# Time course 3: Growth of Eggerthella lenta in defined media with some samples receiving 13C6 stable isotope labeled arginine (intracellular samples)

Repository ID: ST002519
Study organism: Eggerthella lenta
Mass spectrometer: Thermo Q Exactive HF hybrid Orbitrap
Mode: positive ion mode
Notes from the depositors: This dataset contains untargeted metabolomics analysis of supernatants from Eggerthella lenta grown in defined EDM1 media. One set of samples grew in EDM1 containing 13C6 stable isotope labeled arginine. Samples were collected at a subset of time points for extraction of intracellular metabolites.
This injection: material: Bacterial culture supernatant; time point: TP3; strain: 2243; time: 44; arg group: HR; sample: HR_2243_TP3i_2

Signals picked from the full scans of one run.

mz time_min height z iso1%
60.0446 9.64 3.7e5 - -
196.1804 9.64 1.6e5 - -
181.1317 9.64 1.5e5 - -
197.1340 9.64 1.4e5 - -
282.0579 9.64 1.3e5 - -
197.1678 9.64 7.6e4 - -
429.1175 9.64 6.5e4 - -
142.9915 9.64 6.2e4 - -
181.1298 9.65 1.6e5 - -
182.1457 9.65 5.7e4 - -
218.0844 9.65 4.6e4 - -
184.9857 9.66 6.7e5 1 7
181.1514 9.66 1.1e5 - -
141.9836 9.66 8.7e4 - -
290.0103 9.66 7.1e4 - -
181.1244 9.66 6.0e4 - -
196.1787 9.67 1.7e5 - -
214.1155 9.67 1.7e5 - -
140.9960 9.67 1.5e5 - -
148.0986 9.67 1.2e5 - -
145.9548 9.67 1.1e5 - -
292.0110 9.67 7.8e4 - -
240.1459 9.67 6.7e4 - -
181.0957 9.67 5.7e4 - -
209.0923 9.67 5.0e4 - -
195.1224 9.67 4.8e4 - -
214.0303 9.68 2.7e5 - -
196.1519 9.69 5.6e4 - -
143.9592 9.70 2.5e5 - -
139.9881 9.70 2.1e5 - -
215.1049 9.70 1.1e5 - -
213.2077 9.70 1.1e5 - -
116.9721 9.70 7.6e4 - -
389.9883 9.70 7.1e4 - -
98.9615 9.70 6.5e4 - -
387.9874 9.70 5.4e4 - -
162.0969 9.70 5.3e4 - -
214.1367 9.70 5.1e4 - -
203.1217 9.70 4.5e4 - -
378.0317 9.70 4.3e4 - -
88.0758 9.71 2.1e5 - -
214.9772 9.71 1.3e5 - -
134.0813 9.71 1.1e5 - -
106.0864 9.71 9.7e4 - -
161.9698 9.71 7.3e4 - -
121.0649 9.71 5.4e4 - -
214.2038 9.71 5.4e4 - -
293.9079 9.71 5.0e4 - -
153.0660 9.71 4.5e4 - -
113.1075 9.71 4.4e4 - -
144.9824 9.72 5.9e5 - -
214.0343 9.72 3.3e5 1 12
146.9806 9.72 2.6e5 - -
214.0514 9.72 1.2e5 - -
197.1685 9.72 8.4e4 - -
127.0728 9.72 5.8e4 - -
128.1184 9.72 5.3e4 - -
121.9663 9.72 5.3e4 - -
359.0582 9.72 5.3e4 - -
214.0638 9.73 1.6e5 - -
214.1229 9.73 1.1e5 - -
494.8128 9.73 9.4e4 - -
122.0965 9.73 8.9e4 - -
214.0430 9.73 4.8e4 - -
192.1017 9.73 4.7e4 - -
216.0809 9.75 1.2e5 - -
214.0604 9.75 1.2e5 - -
236.9570 9.75 8.0e4 - -
196.1203 9.75 6.2e4 - -
215.1046 9.77 1.0e5 - -
78.0423 9.77 6.9e4 - -
198.1960 9.77 5.8e4 - -
73.0761 9.77 4.9e4 - -
470.8140 9.77 4.5e4 - -
259.0601 9.78 1.6e5 - -
196.1800 9.78 1.6e5 - -
193.9299 9.78 9.0e4 - -
106.0499 9.78 6.3e4 - -
200.1641 9.78 4.7e4 - -
234.9564 9.79 6.6e4 - -
196.1616 9.80 2.2e5 - -
215.0808 9.80 1.2e5 - -
196.1868 9.80 4.8e4 - -
60.0446 9.81 3.4e5 - -
118.0690 9.81 4.6e4 - -
196.1657 9.82 3.6e5 - -
214.1489 9.82 3.6e5 - -
214.0673 9.82 2.6e5 - -
231.1109 9.82 1.5e5 - -
291.9069 9.82 1.3e5 - -
103.9557 9.82 8.2e4 - -
348.8580 9.82 7.2e4 - -
375.2763 9.82 6.8e4 - -
124.0871 9.83 9.4e4 - -
370.8401 9.83 7.6e4 - -
214.2107 9.83 5.9e4 - -
215.1050 9.84 1.0e5 - -
214.0567 9.84 9.4e4 - -
87.0918 9.86 1.9e5 - -
74.0602 9.86 1.8e5 - -
142.9482 9.86 1.5e5 - -
214.1297 9.86 6.2e4 - -
157.0838 9.87 5.3e4 - -
106.0498 9.88 6.6e4 - -
122.0813 9.89 9.4e4 - -
78.0422 9.89 6.0e4 - -
175.1192 9.90 5.3e5 - -
180.1358 9.90 3.7e5 - -
133.0973 9.90 2.6e5 - -
244.0414 9.90 2.3e5 - -
137.1108 9.90 1.7e5 - -
182.1362 9.90 1.0e5 - -
294.9509 9.90 6.1e4 - -
196.1176 9.90 5.0e4 - -
215.0362 9.90 4.6e4 - -
182.1234 9.91 5.1e5 - -
263.0134 9.91 5.0e5 - -
165.0967 9.91 1.7e5 - -
60.2578 9.91 1.1e5 - -
60.2568 9.91 1.1e5 - -
481.0560 9.91 7.8e4 - -
88.0758 9.92 2.1e5 - -
114.0664 9.92 1.6e5 - -
139.0504 9.92 5.3e4 - -
151.9837 9.92 4.4e4 - -
196.1593 9.93 2.1e5 - -
86.0602 9.93 1.9e5 - -
214.0416 9.93 6.4e4 - -
157.0611 9.93 5.5e4 - -
228.2323 9.93 4.7e4 - -
119.0718 9.93 4.6e4 - -
121.0876 9.94 4.6e5 - -
60.0446 9.94 4.2e5 - -
214.1461 9.94 3.6e5 - -
214.0503 9.94 1.1e5 - -
197.1681 9.94 9.0e4 - -
214.1261 9.94 6.9e4 - -
196.1515 9.94 5.2e4 - -
182.1905 9.94 4.5e4 - -
220.1705 9.94 4.5e4 - -
214.1496 9.95 3.3e5 - -
61.0399 9.95 2.0e5 - -
196.1793 9.95 1.8e5 - -
234.9480 9.95 7.4e4 - -
133.0281 9.95 6.7e4 - -
137.9834 9.95 5.2e4 - -
214.0288 9.96 2.2e5 - -
77.0374 9.96 7.5e4 - -
214.2103 9.97 6.2e4 - -
106.0498 9.97 5.7e4 - -
132.1046 9.97 5.6e4 - -
132.1076 9.97 5.6e4 - -
198.1958 9.98 6.9e4 - -
70.0653 9.99 2.9e5 - -
142.9388 9.99 1.0e5 - -
195.1229 9.99 4.3e4 - -
214.1122 10.00 2.0e5 - -
215.1051 10.00 1.3e5 - -
231.1303 10.00 8.3e4 - -
87.0918 10.03 1.6e5 - -
140.9619 10.03 9.4e4 - -
119.0856 10.03 8.8e4 - -
196.2180 10.03 5.2e4 - -
106.0499 10.04 5.1e4 - -
214.0368 10.05 1.6e5 - -
87.0441 10.06 4.4e4 - -
86.0602 10.07 2.0e5 - -
159.0267 10.07 5.3e4 - -
348.8581 10.07 4.5e4 - -
74.0601 10.08 1.8e5 - -
313.0163 10.08 1.8e5 - -
196.1799 10.08 1.6e5 - -
196.1206 10.08 6.9e4 - -
78.0423 10.08 6.2e4 - -
215.1046 10.09 9.1e4 - -
213.2128 10.10 1.7e5 - -
106.0497 10.11 4.9e4 - -
370.8403 10.12 4.8e4 - -
196.1870 10.12 4.6e4 - -
115.0867 10.13 6.9e5 - -
132.1045 10.13 6.0e4 - -
70.0653 10.14 2.3e5 - -
195.1235 10.14 5.2e4 - -
159.0266 10.14 4.5e4 - -
60.0446 10.15 4.2e5 - -
106.0499 10.16 5.8e4 - -
86.0601 10.17 2.4e5 - -
121.0875 10.17 2.0e5 - -
87.0918 10.17 1.6e5 - -
291.9070 10.17 9.6e4 - -
234.9563 10.17 8.3e4 - -
119.0856 10.17 8.0e4 - -
128.0194 10.17 7.6e4 - -
148.1122 10.17 5.4e4 - -
60.0446 10.21 3.5e5 - -
214.2047 10.21 5.2e4 - -
70.0653 10.22 2.5e5 - -
142.9482 10.22 1.2e5 - -
214.1226 10.22 1.2e5 - -
196.1837 10.22 7.6e4 - -
